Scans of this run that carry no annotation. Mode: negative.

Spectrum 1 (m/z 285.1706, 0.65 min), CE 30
pic 59.0138 intensité 100, pic 285.1704 intensité 42

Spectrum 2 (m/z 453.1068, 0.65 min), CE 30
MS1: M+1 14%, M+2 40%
pic 59.0140 intensité 51, pic 61.9884 intensité 69, pic 132.0366 intensité 50, pic 136.0403 intensité 100, pic 175.9096 intensité 41, pic 381.4153 intensité 46, pic 383.9661 intensité 46, pic 386.1621 intensité 45, pic 430.1609 intensité 44

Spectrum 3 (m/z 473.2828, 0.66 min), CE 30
pic 59.0139 intensité 100, pic 473.2826 intensité 11

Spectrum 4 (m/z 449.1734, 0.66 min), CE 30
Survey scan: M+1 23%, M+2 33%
pic 59.0138 intensité 100, pic 243.1344 intensité 70, pic 243.9101 intensité 66, pic 283.0233 intensité 71

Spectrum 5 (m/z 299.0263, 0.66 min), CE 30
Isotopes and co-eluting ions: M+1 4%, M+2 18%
pic 59.0140 intensité 34, pic 283.9953 intensité 100

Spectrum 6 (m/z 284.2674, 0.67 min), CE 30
pic 57.1420 intensité 9, pic 59.0139 intensité 49, pic 59.2827 intensité 8, pic 61.7990 intensité 11, pic 63.3437 intensité 9, pic 138.3644 intensité 11, pic 284.2671 intensité 100

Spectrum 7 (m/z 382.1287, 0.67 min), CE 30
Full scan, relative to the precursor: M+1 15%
pic 61.9883 intensité 100, pic 97.0574 intensité 8, pic 128.8982 intensité 8, pic 178.1402 intensité 8

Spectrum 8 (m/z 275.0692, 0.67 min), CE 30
pic 59.0140 intensité 100, pic 72.9743 intensité 36, pic 101.9197 intensité 34

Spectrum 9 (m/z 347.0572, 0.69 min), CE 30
pic 59.0138 intensité 100, pic 155.9573 intensité 18, pic 158.0075 intensité 16, pic 235.0659 intensité 17, pic 315.1808 intensité 17

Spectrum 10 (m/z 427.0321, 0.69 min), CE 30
pic 59.0138 intensité 46, pic 82.0731 intensité 21, pic 225.2069 intensité 18, pic 297.2488 intensité 23, pic 299.0269 intensité 100, pic 357.0138 intensité 35

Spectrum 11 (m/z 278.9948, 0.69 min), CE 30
pic 177.2260 intensité 100, pic 184.1472 intensité 81

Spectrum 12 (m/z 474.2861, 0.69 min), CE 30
pic 59.0138 intensité 100, pic 60.0172 intensité 10, pic 61.9886 intensité 3, pic 474.2828 intensité 8

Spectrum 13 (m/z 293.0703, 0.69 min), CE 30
pic 59.0138 intensité 25, pic 92.9281 intensité 20, pic 119.9470 intensité 35, pic 193.1605 intensité 30, pic 256.7395 intensité 20, pic 293.0695 intensité 100

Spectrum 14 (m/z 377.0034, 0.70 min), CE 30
pic 52.0415 intensité 33, pic 59.0138 intensité 48, pic 61.9884 intensité 81, pic 84.1089 intensité 26, pic 284.9760 intensité 80, pic 311.7689 intensité 26, pic 358.9940 intensité 100

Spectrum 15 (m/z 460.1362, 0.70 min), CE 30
pic 61.9883 intensité 100, pic 76.0209 intensité 16, pic 307.3507 intensité 20, pic 331.3632 intensité 19

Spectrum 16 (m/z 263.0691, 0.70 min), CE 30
pic 50.3824 intensité 41, pic 59.0136 intensité 100, pic 84.6225 intensité 56, pic 116.0504 intensité 42, pic 165.5952 intensité 41, pic 193.1236 intensité 78, pic 257.4131 intensité 43

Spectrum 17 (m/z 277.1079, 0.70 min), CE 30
pic 54.9111 intensité 28, pic 59.0138 intensité 70, pic 61.9885 intensité 41, pic 80.9651 intensité 32, pic 97.0295 intensité 59, pic 146.0826 intensité 100, pic 205.1608 intensité 50, pic 228.1199 intensité 30, pic 233.1563 intensité 46

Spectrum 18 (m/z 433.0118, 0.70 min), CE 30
pic 59.0138 intensité 90, pic 61.9884 intensité 61, pic 112.9862 intensité 25, pic 284.9747 intensité 100, pic 433.0155 intensité 60

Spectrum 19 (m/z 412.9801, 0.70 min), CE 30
pic 59.0139 intensité 100, pic 61.9883 intensité 57, pic 82.9185 intensité 35, pic 151.8668 intensité 33, pic 156.9599 intensité 38, pic 188.9839 intensité 40

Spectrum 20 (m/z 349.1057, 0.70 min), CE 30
pic 57.4229 intensité 38, pic 58.5382 intensité 42, pic 61.9883 intensité 100, pic 68.6490 intensité 38, pic 71.7953 intensité 39, pic 106.8292 intensité 34, pic 141.2969 intensité 44, pic 149.9875 intensité 40, pic 196.3908 intensité 38, pic 345.2233 intensité 38

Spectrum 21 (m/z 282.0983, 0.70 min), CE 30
pic 61.9884 intensité 20, pic 150.0424 intensité 100, pic 182.1189 intensité 29, pic 183.1337 intensité 23, pic 223.1306 intensité 23, pic 282.0995 intensité 95

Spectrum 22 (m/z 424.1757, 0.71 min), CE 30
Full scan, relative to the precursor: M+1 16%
pic 56.1142 intensité 23, pic 61.9883 intensité 100, pic 116.0275 intensité 22, pic 117.1857 intensité 23, pic 139.6369 intensité 25, pic 237.6247 intensité 30, pic 296.3338 intensité 26

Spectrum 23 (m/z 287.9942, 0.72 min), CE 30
pic 59.0138 intensité 100, pic 73.1046 intensité 20, pic 100.9818 intensité 22, pic 124.0492 intensité 27, pic 154.0329 intensité 19

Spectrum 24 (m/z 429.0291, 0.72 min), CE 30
pic 54.0360 intensité 24, pic 59.0140 intensité 100, pic 102.9687 intensité 22, pic 185.8936 intensité 28

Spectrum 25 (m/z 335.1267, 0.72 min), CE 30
pic 54.0842 intensité 48, pic 59.0138 intensité 100, pic 89.0243 intensité 97, pic 160.1371 intensité 56

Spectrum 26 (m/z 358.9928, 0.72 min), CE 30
pic 54.7713 intensité 10, pic 59.0138 intensité 100, pic 350.5106 intensité 12, pic 358.9962 intensité 32

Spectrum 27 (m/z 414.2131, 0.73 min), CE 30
pic 51.8323 intensité 26, pic 59.0139 intensité 54, pic 66.4378 intensité 28, pic 69.3542 intensité 26, pic 91.2654 intensité 27, pic 99.0090 intensité 100, pic 170.4296 intensité 37, pic 187.6198 intensité 27, pic 211.7288 intensité 25

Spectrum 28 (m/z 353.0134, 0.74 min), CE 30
pic 53.7076 intensité 35, pic 59.0140 intensité 100, pic 149.6355 intensité 35, pic 238.1158 intensité 36, pic 244.3525 intensité 41, pic 260.7086 intensité 37

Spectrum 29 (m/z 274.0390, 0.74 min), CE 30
pic 59.0138 intensité 100, pic 94.0624 intensité 27, pic 248.1523 intensité 24

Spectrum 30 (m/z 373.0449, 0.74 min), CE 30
pic 59.0139 intensité 38, pic 101.1051 intensité 10, pic 113.0614 intensité 12, pic 127.0017 intensité 31, pic 141.0175 intensité 21, pic 225.0087 intensité 39, pic 242.0129 intensité 9, pic 313.2267 intensité 20, pic 357.0133 intensité 100

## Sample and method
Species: Caenorhabditis elegans
MS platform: Thermo Orbitrap ID-X Tribrid
Study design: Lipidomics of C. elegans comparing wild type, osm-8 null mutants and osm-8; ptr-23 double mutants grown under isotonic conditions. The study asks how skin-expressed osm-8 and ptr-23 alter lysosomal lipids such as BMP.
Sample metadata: genotype: wild type; material: whole worms (day 1 adults); time: day 1 adult; method: negative mode lipidomics, C18; medium: NGM plates with OP50, 51 mM NaCl
Title: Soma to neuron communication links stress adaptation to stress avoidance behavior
